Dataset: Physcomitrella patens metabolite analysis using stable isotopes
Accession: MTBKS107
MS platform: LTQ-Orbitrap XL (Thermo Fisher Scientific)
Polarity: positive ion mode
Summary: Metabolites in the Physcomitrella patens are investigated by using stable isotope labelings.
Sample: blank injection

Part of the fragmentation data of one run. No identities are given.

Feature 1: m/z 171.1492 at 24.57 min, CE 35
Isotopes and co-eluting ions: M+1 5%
Mz: [89.121, 130.061, 153.107]
h: [1000, 64, 43]

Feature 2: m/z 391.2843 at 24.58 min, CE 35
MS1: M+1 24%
Mz: [149.076, 167.081, 259.950, 279.045, 349.911, 373.081]
h: [1000, 249, 103, 301, 33, 33]

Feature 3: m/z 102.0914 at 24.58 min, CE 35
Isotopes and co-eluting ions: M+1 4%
Mz: [83.928, 89.915, 98.914]
h: [156, 1000, 84]

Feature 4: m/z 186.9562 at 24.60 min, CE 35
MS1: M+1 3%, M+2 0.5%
Mz: [97.076, 109.132, 114.998, 125.004, 128.964, 143.025, 145.967, 147.079, 163.860, 169.105]
h: [168, 44, 268, 214, 91, 189, 1000, 45, 87, 106]

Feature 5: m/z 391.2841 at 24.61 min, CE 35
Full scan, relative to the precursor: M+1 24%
Mz: [149.050, 167.126, 258.296, 279.143]
h: [1000, 222, 20, 236]

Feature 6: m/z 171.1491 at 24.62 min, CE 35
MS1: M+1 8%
Mz: [111.067, 114.079, 127.057, 130.170, 135.128, 141.085, 143.090, 153.122, 156.142, 159.815]
h: [79, 74, 165, 641, 135, 108, 374, 1000, 105, 50]

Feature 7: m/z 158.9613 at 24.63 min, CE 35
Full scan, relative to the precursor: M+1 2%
Mz: [97.049, 101.058, 107.063, 114.127, 115.125, 117.010, 118.030, 129.027]
h: [1000, 28, 22, 28, 186, 112, 89, 88]

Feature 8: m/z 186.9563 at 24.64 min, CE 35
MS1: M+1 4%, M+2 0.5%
Mz: [97.060, 115.014, 125.051, 129.110, 142.117, 143.057, 145.935, 147.018, 163.936, 169.063]
h: [186, 266, 244, 92, 36, 197, 1000, 39, 86, 130]

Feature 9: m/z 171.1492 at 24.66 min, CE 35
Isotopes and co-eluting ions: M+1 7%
Mz: [75.109, 93.016, 109.144, 124.981, 126.162, 127.139, 130.165, 143.155, 150.188, 153.199]
h: [32, 105, 103, 126, 24, 77, 504, 223, 52, 1000]

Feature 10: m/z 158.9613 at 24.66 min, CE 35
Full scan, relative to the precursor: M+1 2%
Mz: [97.017, 101.023, 115.101, 117.032, 118.007, 129.005]
h: [1000, 29, 166, 92, 76, 95]

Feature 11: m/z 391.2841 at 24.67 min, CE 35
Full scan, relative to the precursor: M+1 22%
Mz: [149.046, 166.977, 259.728, 279.113, 350.039, 373.258]
h: [1000, 214, 39, 251, 21, 34]

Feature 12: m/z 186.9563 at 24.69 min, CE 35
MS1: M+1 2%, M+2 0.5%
Mz: [97.031, 115.003, 124.959, 129.036, 142.146, 143.028, 145.977, 147.000, 163.888, 169.135]
h: [173, 258, 234, 92, 52, 177, 1000, 47, 79, 98]

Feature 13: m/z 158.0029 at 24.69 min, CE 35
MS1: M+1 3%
Mz: [107.067, 117.015]
h: [264, 1000]

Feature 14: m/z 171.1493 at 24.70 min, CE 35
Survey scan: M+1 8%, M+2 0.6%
Mz: [83.074, 101.068, 112.974, 129.173, 130.042, 141.123, 143.151, 148.157, 153.127, 155.962]
h: [28, 176, 39, 164, 814, 74, 124, 55, 1000, 32]

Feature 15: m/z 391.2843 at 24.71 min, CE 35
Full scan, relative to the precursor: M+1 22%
Mz: [149.048, 167.126, 259.872, 278.908, 349.923, 373.012]
h: [1000, 217, 41, 314, 28, 33]

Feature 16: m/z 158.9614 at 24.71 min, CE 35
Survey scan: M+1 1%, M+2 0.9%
Mz: [97.027, 101.109, 107.053, 115.129, 117.035, 118.008, 129.035]
h: [1000, 30, 23, 159, 98, 99, 86]

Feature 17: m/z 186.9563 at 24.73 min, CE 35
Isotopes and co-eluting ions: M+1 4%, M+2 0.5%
Mz: [97.071, 114.992, 125.063, 128.967, 142.087, 142.997, 145.916, 147.001, 163.865, 169.071]
h: [178, 264, 221, 85, 44, 209, 1000, 49, 80, 120]

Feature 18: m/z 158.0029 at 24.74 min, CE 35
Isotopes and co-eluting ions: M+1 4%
Mz: [107.040, 117.041]
h: [278, 1000]

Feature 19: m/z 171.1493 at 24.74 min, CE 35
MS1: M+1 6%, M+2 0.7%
Mz: [89.119, 130.172, 153.127]
h: [1000, 44, 57]

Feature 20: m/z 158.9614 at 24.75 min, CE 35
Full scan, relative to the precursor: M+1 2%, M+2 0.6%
Mz: [97.061, 101.076, 107.129, 115.060, 117.081, 118.079, 129.096]
h: [1000, 31, 28, 179, 72, 111, 74]

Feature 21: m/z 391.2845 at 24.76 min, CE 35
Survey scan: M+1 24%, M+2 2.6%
Mz: [149.049, 167.043, 259.022, 259.985, 260.712, 278.952]
h: [1000, 237, 20, 59, 59, 253]

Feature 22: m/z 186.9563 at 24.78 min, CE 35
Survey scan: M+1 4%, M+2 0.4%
Mz: [97.011, 114.995, 125.071, 129.106, 142.126, 143.038, 146.021, 147.018, 163.913, 169.109]
h: [191, 290, 237, 70, 47, 220, 1000, 56, 89, 157]

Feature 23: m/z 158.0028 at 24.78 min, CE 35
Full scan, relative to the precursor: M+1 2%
Mz: [107.017, 117.051]
h: [269, 1000]

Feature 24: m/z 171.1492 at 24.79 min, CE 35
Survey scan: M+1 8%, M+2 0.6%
Mz: [89.960, 93.132, 109.105, 125.164, 130.085, 143.174, 150.090, 153.093, 154.152, 161.810]
h: [46, 102, 68, 82, 865, 133, 80, 1000, 56, 270]

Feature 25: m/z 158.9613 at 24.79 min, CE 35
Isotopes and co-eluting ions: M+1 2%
Mz: [97.013, 101.120, 107.110, 115.128, 117.033, 118.115, 129.040]
h: [1000, 35, 27, 160, 93, 96, 92]

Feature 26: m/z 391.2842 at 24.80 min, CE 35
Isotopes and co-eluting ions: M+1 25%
Mz: [149.034, 167.106, 278.810, 349.993, 373.106]
h: [1000, 323, 371, 41, 26]

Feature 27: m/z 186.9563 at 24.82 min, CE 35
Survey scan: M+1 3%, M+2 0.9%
Mz: [97.070, 114.994, 125.008, 129.102, 142.137, 143.016, 145.957, 147.011, 163.907, 169.137]
h: [182, 284, 246, 76, 49, 190, 1000, 45, 84, 109]

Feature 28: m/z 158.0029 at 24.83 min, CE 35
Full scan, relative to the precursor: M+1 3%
Mz: [107.004, 117.051]
h: [271, 1000]

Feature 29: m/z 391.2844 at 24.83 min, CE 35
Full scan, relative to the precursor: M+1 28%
Mz: [149.058, 167.068, 278.839, 349.885, 355.301, 373.201]
h: [1000, 186, 272, 45, 26, 31]

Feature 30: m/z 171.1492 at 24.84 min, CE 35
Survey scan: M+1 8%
Mz: [92.963, 97.094, 113.097, 125.107, 129.149, 130.030, 153.195, 156.072, 159.144, 162.077]
h: [82, 77, 135, 184, 221, 990, 1000, 193, 91, 200]

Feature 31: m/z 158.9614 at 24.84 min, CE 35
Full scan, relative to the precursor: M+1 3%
Mz: [97.012, 101.022, 107.125, 115.096, 117.029, 118.044, 129.000]
h: [1000, 29, 40, 177, 86, 102, 95]

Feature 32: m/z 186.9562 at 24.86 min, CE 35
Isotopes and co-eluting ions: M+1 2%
Mz: [97.124, 114.953, 124.995, 129.034, 142.174, 143.105, 145.971, 147.042, 163.957, 169.163]
h: [159, 277, 247, 92, 54, 185, 1000, 51, 71, 104]

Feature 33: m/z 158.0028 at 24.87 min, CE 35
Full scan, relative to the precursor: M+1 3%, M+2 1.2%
Mz: [107.083, 117.031]
h: [283, 1000]

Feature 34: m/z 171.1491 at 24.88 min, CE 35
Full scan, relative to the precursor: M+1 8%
Mz: [72.100, 73.096, 89.975, 101.095, 107.139, 109.058, 130.134, 135.045, 149.913, 153.117]
h: [1000, 104, 27, 50, 24, 50, 388, 71, 35, 383]

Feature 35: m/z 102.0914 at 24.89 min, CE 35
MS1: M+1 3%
Mz: [60.228, 74.184, 81.618, 85.206, 90.417]
h: [298, 62, 1000, 54, 336]

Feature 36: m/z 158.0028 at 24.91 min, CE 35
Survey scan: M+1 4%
Mz: [107.086, 117.060]
h: [292, 1000]

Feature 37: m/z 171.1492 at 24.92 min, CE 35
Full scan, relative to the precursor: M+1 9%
Mz: [72.105, 76.895, 111.934, 113.152, 129.928, 135.134, 143.160, 153.131, 156.122, 158.900]
h: [1000, 28, 33, 21, 367, 45, 41, 314, 25, 33]

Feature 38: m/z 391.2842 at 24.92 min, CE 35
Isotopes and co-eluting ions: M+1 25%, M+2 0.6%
Mz: [149.085, 167.033, 259.290, 278.255, 278.999, 349.715, 355.228, 373.139]
h: [1000, 195, 41, 42, 230, 33, 27, 85]

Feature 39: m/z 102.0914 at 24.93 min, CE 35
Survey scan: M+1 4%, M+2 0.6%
Mz: [60.160, 74.123, 81.678, 85.281, 89.804, 90.512]
h: [343, 59, 1000, 33, 48, 283]

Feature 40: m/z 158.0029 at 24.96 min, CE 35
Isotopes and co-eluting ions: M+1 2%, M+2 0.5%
Mz: [107.059, 117.027]
h: [252, 1000]

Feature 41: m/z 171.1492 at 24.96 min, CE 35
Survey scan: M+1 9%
Mz: [89.119, 130.096, 153.188]
h: [1000, 37, 68]

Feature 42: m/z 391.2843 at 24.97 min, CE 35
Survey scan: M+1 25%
Mz: [149.145, 167.018, 259.977, 260.765, 278.949, 349.885, 372.981]
h: [1000, 235, 94, 62, 282, 33, 57]

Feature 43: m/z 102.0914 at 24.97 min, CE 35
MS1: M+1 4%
Mz: [60.144, 74.195, 81.666, 85.138, 89.890, 90.542]
h: [483, 117, 1000, 38, 98, 302]

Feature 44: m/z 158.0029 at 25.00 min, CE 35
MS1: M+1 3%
Mz: [107.035, 117.052]
h: [259, 1000]

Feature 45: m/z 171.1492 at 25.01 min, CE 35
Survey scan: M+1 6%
Mz: [72.097, 89.124, 130.040, 153.126]
h: [180, 1000, 39, 72]

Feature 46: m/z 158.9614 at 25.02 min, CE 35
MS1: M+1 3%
Mz: [97.051, 101.053, 107.081, 115.100, 117.094, 118.054, 128.994, 131.171, 138.033]
h: [1000, 34, 22, 193, 91, 86, 90, 22, 24]

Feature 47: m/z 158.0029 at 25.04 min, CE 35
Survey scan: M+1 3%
Mz: [107.043, 117.008]
h: [253, 1000]

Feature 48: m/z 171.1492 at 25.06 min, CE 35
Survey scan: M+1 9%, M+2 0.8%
Mz: [89.119, 129.992, 153.190]
h: [1000, 41, 70]

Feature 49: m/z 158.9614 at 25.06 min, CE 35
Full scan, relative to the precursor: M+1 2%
Mz: [97.024, 100.974, 107.115, 114.932, 117.032, 118.021, 129.043]
h: [1000, 48, 27, 227, 84, 102, 81]

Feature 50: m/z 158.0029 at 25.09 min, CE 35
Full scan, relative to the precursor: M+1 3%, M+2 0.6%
Mz: [107.031, 117.012]
h: [262, 1000]

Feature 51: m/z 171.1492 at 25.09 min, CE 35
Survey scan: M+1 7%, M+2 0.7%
Mz: [89.111, 130.164]
h: [1000, 57]

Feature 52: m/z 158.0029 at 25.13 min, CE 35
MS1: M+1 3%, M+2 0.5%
Mz: [107.030, 116.983]
h: [258, 1000]

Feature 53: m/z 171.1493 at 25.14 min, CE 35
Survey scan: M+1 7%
Mz: [77.060, 81.097, 109.146, 127.150, 128.985, 130.042, 135.162, 150.127, 153.189, 156.165]
h: [69, 29, 116, 71, 49, 682, 186, 149, 1000, 42]

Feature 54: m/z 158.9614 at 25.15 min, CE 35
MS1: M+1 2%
Mz: [97.036, 101.090, 107.148, 115.123, 117.088, 118.147, 129.050]
h: [1000, 27, 29, 158, 91, 100, 86]

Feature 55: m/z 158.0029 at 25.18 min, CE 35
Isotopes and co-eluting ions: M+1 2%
Mz: [107.070, 117.019]
h: [266, 1000]

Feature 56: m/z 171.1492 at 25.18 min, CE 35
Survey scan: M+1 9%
Mz: [113.125, 125.114, 126.089, 129.174, 130.132, 142.898, 153.158, 154.157, 156.072]
h: [83, 112, 38, 99, 732, 110, 1000, 38, 59]

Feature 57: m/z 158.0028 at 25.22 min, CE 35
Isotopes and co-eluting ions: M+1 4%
Mz: [107.121, 116.987]
h: [259, 1000]

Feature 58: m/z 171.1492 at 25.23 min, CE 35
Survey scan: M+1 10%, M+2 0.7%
Mz: [69.095, 83.061, 125.104, 129.150, 130.102, 140.013, 144.122, 152.018, 153.128, 158.998]
h: [33, 43, 42, 68, 836, 27, 29, 43, 1000, 55]

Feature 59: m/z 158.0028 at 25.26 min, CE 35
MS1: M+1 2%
Mz: [107.055, 117.064]
h: [266, 1000]

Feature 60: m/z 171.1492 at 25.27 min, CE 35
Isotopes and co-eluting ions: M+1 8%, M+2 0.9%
Mz: [72.105, 111.129, 130.137, 135.090, 143.161, 150.179, 153.181]
h: [1000, 36, 306, 49, 89, 25, 324]

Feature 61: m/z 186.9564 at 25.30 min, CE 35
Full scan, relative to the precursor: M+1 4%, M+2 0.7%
Mz: [97.039, 115.003, 125.007, 128.975, 142.160, 143.033, 145.951, 146.997, 163.975, 169.127]
h: [164, 262, 231, 89, 47, 190, 1000, 46, 78, 131]

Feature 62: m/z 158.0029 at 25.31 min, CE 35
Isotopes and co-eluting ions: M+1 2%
Mz: [107.058, 117.030]
h: [262, 1000]

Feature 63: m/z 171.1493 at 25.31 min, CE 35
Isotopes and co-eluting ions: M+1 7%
Mz: [72.104, 125.145, 130.126, 143.124, 153.181, 162.100]
h: [1000, 51, 129, 57, 366, 32]

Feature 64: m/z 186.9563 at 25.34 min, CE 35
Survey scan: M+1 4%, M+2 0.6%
Mz: [97.110, 115.036, 124.988, 129.038, 143.019, 145.992, 147.047, 163.992, 169.088]
h: [158, 271, 238, 89, 208, 1000, 51, 79, 131]

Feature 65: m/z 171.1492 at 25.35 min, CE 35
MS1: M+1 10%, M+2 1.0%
Mz: [95.058, 97.093, 101.003, 128.137, 130.016, 143.061, 150.105, 153.077, 154.134, 159.093]
h: [55, 74, 150, 40, 560, 88, 36, 1000, 104, 46]

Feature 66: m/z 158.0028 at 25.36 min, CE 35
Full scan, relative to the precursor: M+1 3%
Mz: [107.037, 117.001]
h: [292, 1000]

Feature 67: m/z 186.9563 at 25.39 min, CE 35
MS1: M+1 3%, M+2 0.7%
Mz: [97.112, 115.012, 125.010, 129.056, 142.138, 143.029, 145.991, 146.979, 163.980, 169.121]
h: [181, 281, 241, 81, 44, 195, 1000, 48, 71, 111]

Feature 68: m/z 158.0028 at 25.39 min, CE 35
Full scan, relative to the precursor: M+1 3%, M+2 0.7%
Mz: [107.078, 117.037]
h: [269, 1000]

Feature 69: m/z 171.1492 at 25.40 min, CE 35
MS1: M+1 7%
Mz: [83.026, 111.151, 114.934, 130.131, 139.059, 141.136, 143.138, 153.163, 156.165, 159.047]
h: [125, 162, 49, 589, 59, 39, 198, 1000, 30, 70]

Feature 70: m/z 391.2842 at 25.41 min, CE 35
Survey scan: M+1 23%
Mz: [149.105, 167.001, 278.294, 278.975, 349.923, 372.966]
h: [1000, 241, 52, 351, 74, 28]

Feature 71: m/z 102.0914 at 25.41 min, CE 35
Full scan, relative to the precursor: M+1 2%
Mz: [60.155, 74.226, 81.637, 85.105, 89.810, 90.443]
h: [472, 99, 1000, 43, 60, 371]

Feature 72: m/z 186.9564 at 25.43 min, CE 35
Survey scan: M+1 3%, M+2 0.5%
Mz: [97.052, 114.982, 124.965, 129.022, 142.187, 143.002, 145.969, 147.078, 163.888, 169.112]
h: [155, 287, 228, 79, 46, 212, 1000, 49, 86, 100]

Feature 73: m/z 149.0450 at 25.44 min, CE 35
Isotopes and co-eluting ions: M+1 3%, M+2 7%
Mz: [121.090, 131.152, 133.063]
h: [24, 27, 1000]

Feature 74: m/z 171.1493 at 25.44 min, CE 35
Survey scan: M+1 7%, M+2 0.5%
Mz: [111.119, 125.076, 128.058, 129.164, 130.099, 143.130, 143.990, 150.142, 153.095, 161.981]
h: [164, 137, 49, 160, 816, 200, 93, 120, 1000, 79]

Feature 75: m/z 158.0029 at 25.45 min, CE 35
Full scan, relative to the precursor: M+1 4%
Mz: [107.050, 117.069]
h: [270, 1000]

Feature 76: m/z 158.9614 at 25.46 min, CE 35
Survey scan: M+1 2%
Mz: [97.071, 101.083, 107.119, 115.105, 117.067, 118.020, 128.967]
h: [1000, 31, 21, 214, 54, 107, 84]

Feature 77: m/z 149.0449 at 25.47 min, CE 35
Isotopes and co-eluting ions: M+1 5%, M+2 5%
Mz: [109.032, 121.153, 131.106, 133.080, 134.090]
h: [70, 27, 108, 1000, 139]

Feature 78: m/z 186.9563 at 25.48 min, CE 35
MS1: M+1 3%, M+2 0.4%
Mz: [97.022, 115.082, 125.040, 129.075, 143.092, 145.964, 163.889, 169.177]
h: [156, 288, 232, 88, 204, 1000, 83, 73]

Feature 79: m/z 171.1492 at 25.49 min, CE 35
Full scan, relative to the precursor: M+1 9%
Mz: [77.012, 101.044, 109.133, 113.067, 115.066, 130.092, 139.148, 141.022, 143.091, 153.139]
h: [34, 161, 62, 47, 51, 561, 98, 43, 246, 1000]

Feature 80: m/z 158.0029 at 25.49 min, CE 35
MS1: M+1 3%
Mz: [107.037, 117.011]
h: [259, 1000]

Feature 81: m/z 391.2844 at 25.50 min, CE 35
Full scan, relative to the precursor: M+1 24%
Mz: [149.072, 167.074, 259.945, 260.771, 278.978, 349.968, 355.292, 373.060]
h: [1000, 233, 59, 52, 306, 66, 20, 51]

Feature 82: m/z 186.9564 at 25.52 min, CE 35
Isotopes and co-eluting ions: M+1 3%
Mz: [97.047, 114.991, 125.011, 129.092, 142.173, 143.005, 145.993, 164.023, 169.122]
h: [159, 309, 263, 101, 24, 240, 1000, 90, 102]

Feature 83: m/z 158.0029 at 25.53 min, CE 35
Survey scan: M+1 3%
Mz: [107.012, 117.021]
h: [260, 1000]

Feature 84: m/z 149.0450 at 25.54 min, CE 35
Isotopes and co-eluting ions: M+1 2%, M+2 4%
Mz: [121.212, 131.065, 133.078]
h: [30, 403, 1000]

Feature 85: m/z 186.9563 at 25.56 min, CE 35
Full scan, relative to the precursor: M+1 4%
Mz: [97.041, 114.967, 125.058, 128.967, 143.155, 144.082, 145.928, 147.028, 163.878, 169.099]
h: [179, 279, 234, 95, 160, 22, 1000, 49, 83, 118]

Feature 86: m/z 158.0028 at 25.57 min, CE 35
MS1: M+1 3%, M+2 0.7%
Mz: [107.028, 117.023]
h: [269, 1000]

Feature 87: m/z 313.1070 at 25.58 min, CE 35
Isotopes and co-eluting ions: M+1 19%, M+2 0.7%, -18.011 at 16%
Mz: [131.163, 147.164, 149.089, 161.188, 163.176, 185.171, 203.173, 277.072, 283.171, 295.025]
h: [75, 117, 448, 62, 59, 94, 60, 39, 141, 1000]

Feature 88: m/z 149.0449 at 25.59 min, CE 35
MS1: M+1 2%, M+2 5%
Mz: [107.255, 121.141, 131.179, 133.048]
h: [20, 55, 532, 1000]

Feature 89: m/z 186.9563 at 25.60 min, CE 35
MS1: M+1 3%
Mz: [97.031, 109.105, 114.962, 125.016, 129.031, 142.088, 143.006, 145.990, 163.878, 169.090]
h: [202, 64, 323, 276, 87, 66, 238, 1000, 116, 177]

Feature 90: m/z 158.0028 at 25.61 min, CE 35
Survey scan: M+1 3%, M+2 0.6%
Mz: [107.043, 117.038]
h: [265, 1000]

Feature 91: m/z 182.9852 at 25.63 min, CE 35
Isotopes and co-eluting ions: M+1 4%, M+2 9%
Mz: [123.149, 139.072, 141.953, 155.019, 165.198]
h: [39, 76, 1000, 24, 32]

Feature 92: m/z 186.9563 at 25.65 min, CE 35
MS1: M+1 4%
Mz: [97.037, 115.067, 125.029, 128.923, 142.084, 142.999, 145.950, 147.061, 163.990, 169.115]
h: [166, 287, 220, 89, 43, 210, 1000, 43, 83, 154]

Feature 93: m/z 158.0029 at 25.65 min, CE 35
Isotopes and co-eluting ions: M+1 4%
Mz: [106.987, 117.014]
h: [288, 1000]

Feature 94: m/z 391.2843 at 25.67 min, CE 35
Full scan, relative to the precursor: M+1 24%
Mz: [149.070, 166.981, 259.832, 278.786, 373.149]
h: [1000, 269, 40, 274, 37]

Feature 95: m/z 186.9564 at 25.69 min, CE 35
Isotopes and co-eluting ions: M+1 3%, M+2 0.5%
Mz: [97.049, 114.998, 124.981, 128.964, 142.165, 143.084, 145.961, 146.990, 163.940, 169.136]
h: [167, 257, 211, 77, 58, 190, 1000, 46, 88, 119]

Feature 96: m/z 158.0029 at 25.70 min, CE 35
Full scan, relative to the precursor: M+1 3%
Mz: [107.067, 117.051]
h: [278, 1000]

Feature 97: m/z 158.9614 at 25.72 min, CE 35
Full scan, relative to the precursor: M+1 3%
Mz: [97.054, 101.051, 107.033, 115.047, 116.986, 118.075, 129.023]
h: [1000, 31, 33, 141, 89, 98, 80]

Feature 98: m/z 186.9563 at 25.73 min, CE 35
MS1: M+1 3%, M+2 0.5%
Mz: [88.124, 97.070, 114.979, 125.020, 128.956, 143.049, 145.949, 147.036, 163.991, 169.097]
h: [31, 178, 263, 213, 91, 218, 1000, 39, 89, 144]

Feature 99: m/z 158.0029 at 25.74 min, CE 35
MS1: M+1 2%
Mz: [107.101, 117.021]
h: [264, 1000]

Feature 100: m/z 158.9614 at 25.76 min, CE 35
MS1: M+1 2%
Mz: [97.056, 101.041, 107.130, 115.097, 117.001, 117.991, 128.983]
h: [1000, 29, 28, 177, 88, 81, 94]
